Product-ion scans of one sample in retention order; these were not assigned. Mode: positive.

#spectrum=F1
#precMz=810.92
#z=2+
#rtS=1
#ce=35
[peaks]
666.15 <26>
680.08 <97>
680.90 <7>
722.60 <23>
727.71 <9>
736.31 <100>
736.99 <100>
788.14 <36>
793.53 <13>
801.68 <7>
994.44 <8>
1065.48 <15>
1066.53 <6>
1164.50 <34>
1165.53 <15>
1221.57 <12>
1222.60 <7>

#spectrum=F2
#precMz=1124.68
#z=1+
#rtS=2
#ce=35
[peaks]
995.71 <8>
1038.71 <5>
1065.85 <57>
1066.67 <100>
1096.79 <5>
1105.65 <8>
1106.66 <32>

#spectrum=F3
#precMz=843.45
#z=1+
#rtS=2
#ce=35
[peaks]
364.29 <100>

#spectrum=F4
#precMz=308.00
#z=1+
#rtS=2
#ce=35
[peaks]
175.09 <9>
202.03 <30>
208.06 <7>
209.19 <9>
244.06 <88>
245.08 <14>
265.96 <54>
280.04 <100>

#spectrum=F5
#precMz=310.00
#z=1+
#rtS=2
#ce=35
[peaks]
177.04 <6>
202.08 <11>
204.01 <20>
209.05 <8>
244.09 <30>
245.32 <12>
246.15 <56>
247.15 <8>
267.99 <64>
282.07 <100>

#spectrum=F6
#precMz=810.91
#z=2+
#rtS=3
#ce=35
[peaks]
666.01 <13>
680.10 <49>
680.95 <8>
722.38 <9>
723.08 <5>
736.59 <100>
737.44 <11>
788.12 <14>
792.88 <5>
793.61 <4>
801.60 <5>
1065.53 <8>
1164.56 <15>
1165.62 <9>
1221.54 <7>
1222.54 <4>

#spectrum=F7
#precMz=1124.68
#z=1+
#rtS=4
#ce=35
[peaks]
994.61 <7>
995.62 <6>
1065.69 <100>
1066.62 <88>
1105.68 <23>
1106.65 <22>

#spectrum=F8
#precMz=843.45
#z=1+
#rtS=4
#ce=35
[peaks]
696.88 <100>

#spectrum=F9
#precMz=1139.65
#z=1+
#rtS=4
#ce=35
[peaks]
1010.61 <4>
1081.57 <100>
1121.61 <42>

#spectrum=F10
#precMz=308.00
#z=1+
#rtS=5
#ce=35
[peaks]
175.12 <9>
201.96 <27>
208.04 <7>
209.13 <8>
244.10 <79>
245.08 <12>
265.97 <52>
280.05 <100>

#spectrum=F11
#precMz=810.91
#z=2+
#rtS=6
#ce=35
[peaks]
308.34 <5>
666.00 <22>
680.04 <86>
680.94 <5>
722.62 <24>
727.92 <12>
736.32 <100>
737.01 <73>
788.11 <31>
788.91 <6>
793.32 <15>
794.02 <7>
801.71 <7>
994.37 <6>
995.51 <4>
1065.50 <11>
1066.52 <5>
1164.49 <28>
1165.54 <16>
1221.55 <12>
1222.63 <6>

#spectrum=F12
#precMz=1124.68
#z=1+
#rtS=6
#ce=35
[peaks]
995.58 <6>
1065.76 <39>
1066.66 <100>
1106.65 <27>

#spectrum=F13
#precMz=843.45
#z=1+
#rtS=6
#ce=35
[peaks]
364.36 <9>
453.17 <22>
548.84 <36>
599.44 <31>
682.43 <35>
712.91 <57>
717.28 <9>
753.12 <28>
769.97 <18>
811.91 <39>
813.46 <21>
820.11 <26>
825.84 <100>

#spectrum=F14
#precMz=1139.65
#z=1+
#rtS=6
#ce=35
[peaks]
1010.57 <5>
1081.56 <100>
1121.60 <41>

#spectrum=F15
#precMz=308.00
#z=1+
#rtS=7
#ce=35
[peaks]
175.09 <9>
202.01 <29>
208.10 <8>
209.21 <8>
244.06 <84>
245.14 <12>
265.92 <46>
280.00 <100>

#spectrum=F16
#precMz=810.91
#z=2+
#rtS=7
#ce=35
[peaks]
665.86 <6>
666.49 <8>
680.10 <49>
680.95 <6>
722.60 <14>
727.71 <4>
736.57 <100>
737.44 <8>
788.20 <18>
793.12 <7>
793.80 <5>
1065.49 <8>
1066.50 <4>
1164.53 <17>
1165.48 <9>
1221.57 <6>

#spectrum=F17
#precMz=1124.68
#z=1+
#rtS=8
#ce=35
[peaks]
995.59 <7>
1065.79 <26>
1066.68 <100>
1105.78 <4>
1106.71 <26>

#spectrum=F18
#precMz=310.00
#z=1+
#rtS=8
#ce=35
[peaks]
177.11 <4>
202.04 <9>
204.00 <20>
208.15 <4>
209.16 <7>
244.07 <29>
245.33 <8>
246.05 <54>
247.11 <9>
267.90 <53>
282.03 <100>

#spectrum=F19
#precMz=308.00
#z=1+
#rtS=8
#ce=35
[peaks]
175.05 <9>
202.07 <28>
208.12 <9>
209.13 <9>
244.06 <83>
245.10 <10>
265.92 <48>
280.01 <100>

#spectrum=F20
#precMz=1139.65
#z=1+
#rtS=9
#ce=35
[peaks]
1081.56 <100>
1121.55 <37>

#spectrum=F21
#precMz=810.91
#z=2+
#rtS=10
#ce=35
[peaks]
308.26 <5>
666.17 <17>
680.15 <80>
722.63 <21>
727.69 <4>
736.35 <100>
737.01 <66>
788.18 <26>
792.84 <4>
793.64 <11>
801.72 <7>
994.55 <5>
1065.53 <11>
1066.50 <5>
1164.54 <27>
1165.56 <12>
1221.58 <8>
1222.54 <6>

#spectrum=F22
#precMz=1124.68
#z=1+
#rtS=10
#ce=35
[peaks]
994.60 <6>
995.63 <6>
1038.68 <4>
1065.66 <88>
1066.66 <100>
1105.69 <22>
1106.66 <26>

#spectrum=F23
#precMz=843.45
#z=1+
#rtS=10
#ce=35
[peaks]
359.47 <33>
531.66 <32>
697.04 <27>
824.89 <100>
843.66 <36>

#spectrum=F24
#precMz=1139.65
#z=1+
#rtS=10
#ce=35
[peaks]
1081.57 <100>
1121.59 <37>

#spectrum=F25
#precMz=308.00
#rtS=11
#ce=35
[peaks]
174.98 <9>
202.11 <26>
208.06 <8>
209.10 <9>
244.06 <90>
245.11 <12>
265.98 <50>
280.09 <100>

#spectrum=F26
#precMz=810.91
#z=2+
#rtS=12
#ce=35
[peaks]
308.28 <7>
666.09 <21>
680.06 <86>
680.90 <11>
722.62 <20>
727.84 <8>
736.35 <100>
737.06 <88>
788.08 <28>
788.97 <5>
793.21 <12>
793.90 <5>
801.54 <6>
994.48 <6>
1065.59 <14>
1066.63 <7>
1164.59 <28>
1165.57 <17>
1166.61 <5>
1221.58 <12>
1222.62 <6>

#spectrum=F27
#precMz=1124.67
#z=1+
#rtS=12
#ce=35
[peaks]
994.71 <4>
995.66 <7>
1038.61 <5>
1065.81 <56>
1066.70 <100>
1105.84 <11>
1106.71 <24>

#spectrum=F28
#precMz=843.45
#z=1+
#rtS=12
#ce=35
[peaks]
695.45 <24>
697.10 <100>
715.58 <18>
792.14 <8>
794.24 <49>
797.54 <44>
810.99 <8>
820.51 <31>

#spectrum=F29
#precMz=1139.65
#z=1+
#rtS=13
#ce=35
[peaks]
1081.58 <100>
1121.62 <40>

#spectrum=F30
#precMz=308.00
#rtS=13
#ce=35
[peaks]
174.98 <10>
180.07 <4>
202.11 <29>
208.16 <7>
209.19 <10>
244.03 <92>
245.13 <12>
266.05 <52>
280.08 <100>

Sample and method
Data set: Comparison of leaf metabolites among spinach varieties 2
